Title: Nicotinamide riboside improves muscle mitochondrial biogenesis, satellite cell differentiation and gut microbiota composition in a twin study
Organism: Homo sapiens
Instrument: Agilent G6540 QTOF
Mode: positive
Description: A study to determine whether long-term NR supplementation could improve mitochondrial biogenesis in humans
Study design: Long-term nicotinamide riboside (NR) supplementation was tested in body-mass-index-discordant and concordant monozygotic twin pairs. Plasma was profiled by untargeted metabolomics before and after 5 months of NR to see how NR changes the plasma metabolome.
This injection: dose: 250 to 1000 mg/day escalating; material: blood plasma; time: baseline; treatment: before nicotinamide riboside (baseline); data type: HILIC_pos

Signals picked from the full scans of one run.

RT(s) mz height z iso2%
559 203.066 3.9e2 - -
560 103.050 4.6e2 - -
560 336.320 3.9e2 - -
562 212.144 6.3e2 - -
562 226.159 5.7e2 - -
563 350.327 8.5e2 - -
563 276.195 8.7e2 - -
563 540.447 4.1e2 - -
564 229.198 5.1e2 - -
565 123.085 6.3e2 - -
565 225.129 4.9e2 - -
565 193.929 5.0e2 - -
566 279.158 6.3e2 - -
566 195.186 5.7e2 - -
566 340.349 4.5e2 - -
566 123.055 5.5e2 - -
568 325.199 5.7e2 - -
569 150.112 3.8e2 - -
570 111.055 7.9e2 - -
570 664.455 7.1e2 - -
570 199.143 5.5e2 - -
570 103.050 4.8e2 - -
570 239.081 3.9e2 - -
570 322.287 3.7e2 - -
571 284.296 4.6e2 - -
571 114.065 5.7e2 - -
571 235.093 4.3e2 - -
572 139.123 9.0e2 - -
572 272.231 4.5e2 - -
573 350.326 8.3e2 - -
573 284.293 4.0e2 - -
573 384.401 7.2e2 - -
573 483.405 5.1e2 - -
574 193.142 7.8e2 - -
574 166.122 6.1e2 - -
574 393.291 4.7e2 - -
574 413.270 3.9e2 - -
574 437.345 8.8e2 - -
574 172.956 6.1e2 - -
574 203.064 5.1e2 - -
574 90.935 3.9e2 - -
575 182.136 3.9e2 - -
576 199.132 6.1e2 - -
576 139.049 4.3e2 - -
576 177.957 4.3e2 - -
576 199.143 6.8e2 - -
576 284.296 4.0e2 - -
576 422.325 3.7e2 - -
577 195.188 4.3e2 - -
577 145.076 6.5e2 - -
577 137.070 5.0e2 - -
578 316.323 6.4e2 - -
578 428.337 5.2e2 - -
579 227.173 7.1e2 - -
579 312.363 6.1e2 - -
579 350.321 4.4e2 - -
579 166.122 3.9e2 - -
580 136.931 4.7e2 - -
581 195.183 4.5e2 - -
582 203.062 4.5e2 - -
582 124.039 4.4e2 - -
583 237.170 4.3e2 - -
584 129.103 8.0e2 - -
584 237.234 5.8e2 - -
584 325.200 5.2e2 - -
584 234.956 5.0e2 - -
585 141.958 1.2e3 - -
585 226.159 5.4e2 - -
585 111.056 5.3e2 - -
585 243.290 5.0e2 - -
585 193.930 4.7e2 - -
585 394.165 1.2e3 - -
585 208.133 8.5e2 - -
585 239.082 5.1e2 - -
586 288.290 1.4e3 - -
586 496.422 5.3e2 - -
586 483.406 4.0e2 - -
586 161.072 3.8e2 - -
587 195.186 5.9e2 - -
588 234.999 6.5e2 - -
588 369.383 5.3e2 - -
588 239.148 4.6e2 - -
588 322.284 4.0e2 - -
589 225.131 6.0e2 - -
589 565.566 5.7e2 - -
589 199.133 4.9e2 - -
589 139.049 4.2e2 - -
589 422.325 3.8e2 - -
589 266.223 3.7e2 - -
590 137.071 8.0e2 - -
590 350.327 7.0e2 - -
590 393.290 5.6e2 - -
590 239.150 3.9e2 - -
591 235.093 5.0e2 - -
591 178.122 4.7e2 - -
591 556.439 3.7e2 - -
592 614.480 5.3e2 - -
592 284.296 4.1e2 - -
593 104.071 7.4e2 - -
593 540.447 5.6e2 - -
593 237.232 6.7e2 - -
593 512.409 5.8e2 - -
594 212.147 3.9e2 - -
595 112.039 1.0e3 - -
595 143.118 6.1e2 - -
595 223.154 4.7e2 - -
595 123.087 6.1e2 - -
596 199.143 4.7e2 - -
596 203.064 4.4e2 - -
596 103.050 7.5e2 - -
596 350.325 6.6e2 - -
596 336.326 6.3e2 - -
596 227.174 5.1e2 - -
597 181.169 4.1e2 - -
597 157.171 3.7e2 - -
598 193.931 4.3e2 - -
598 428.336 4.3e2 - -
598 325.203 6.4e2 - -
598 229.198 4.5e2 - -
598 527.436 4.4e2 - -
598 226.159 4.0e2 - -
599 145.985 5.8e2 - -
599 273.251 4.6e2 - -
599 211.089 4.1e2 - -
600 364.339 3.8e2 - -
601 199.131 6.4e2 - -
601 212.145 5.9e2 - -
601 395.168 4.5e2 - -
601 214.252 3.8e2 - -
602 222.112 1.2e3 - -
602 340.352 4.9e2 - -
602 157.132 4.5e2 - -
602 239.080 3.9e2 - -
603 123.084 9.0e2 - -
603 225.133 6.2e2 - -
603 244.190 5.9e2 - -
603 309.227 5.2e2 - -
603 424.360 4.7e2 - -
603 115.085 3.9e2 - -
603 419.316 3.8e2 - -
604 565.564 4.2e2 - -
605 350.322 3.9e2 - -
606 197.127 3.7e2 - -
606 199.130 5.9e2 - -
606 181.171 4.4e2 - -
606 124.039 4.0e2 - -
607 239.149 5.6e2 - -
607 149.023 1.0e3 - -
607 145.986 5.6e2 - -
608 225.130 6.9e2 - -
608 358.367 5.3e2 - -
608 218.983 4.6e2 - -
609 209.139 6.7e2 - -
610 251.185 8.7e2 - -
610 289.292 4.0e2 - -
610 336.321 7.6e2 - -
610 393.290 6.6e2 - -
610 143.118 4.0e2 - -
611 153.118 4.3e2 - -
612 413.268 4.7e2 - -
612 614.483 3.9e2 - -
612 162.125 3.9e2 - -
612 212.149 1.0e3 - -
612 196.126 5.5e2 - -
612 340.350 5.2e2 - -
612 273.255 4.5e2 - -
613 664.454 6.0e2 - -
613 322.285 5.5e2 - -
613 177.958 5.1e2 - -
613 350.327 4.9e2 - -
614 123.055 8.0e2 - -
614 239.081 6.2e2 - -
614 89.059 4.5e2 - -
614 212.147 7.7e2 - -
614 239.150 7.2e2 - -
614 537.536 6.1e2 - -
614 111.055 6.0e2 - -
614 148.111 5.1e2 - -
615 157.170 4.9e2 - -
615 214.253 6.3e2 - -
615 496.420 4.4e2 - -
615 166.122 3.9e2 - -
617 251.184 5.9e2 - -
617 150.126 4.4e2 - -
617 135.044 3.9e2 - -
618 235.000 7.5e2 - -
618 123.085 7.3e2 - -
618 244.191 6.5e2 - -
618 226.180 6.1e2 - -
619 150.113 8.2e2 - -
619 226.160 7.8e2 - -
619 369.383 4.5e2 - -
620 196.153 5.2e2 - -
620 266.221 4.4e2 - -
620 227.174 6.6e2 - -
620 393.291 4.8e2 - -
620 133.075 4.4e2 - -
621 161.070 4.1e2 - -
621 422.327 4.3e2 - -
621 139.049 3.9e2 - -
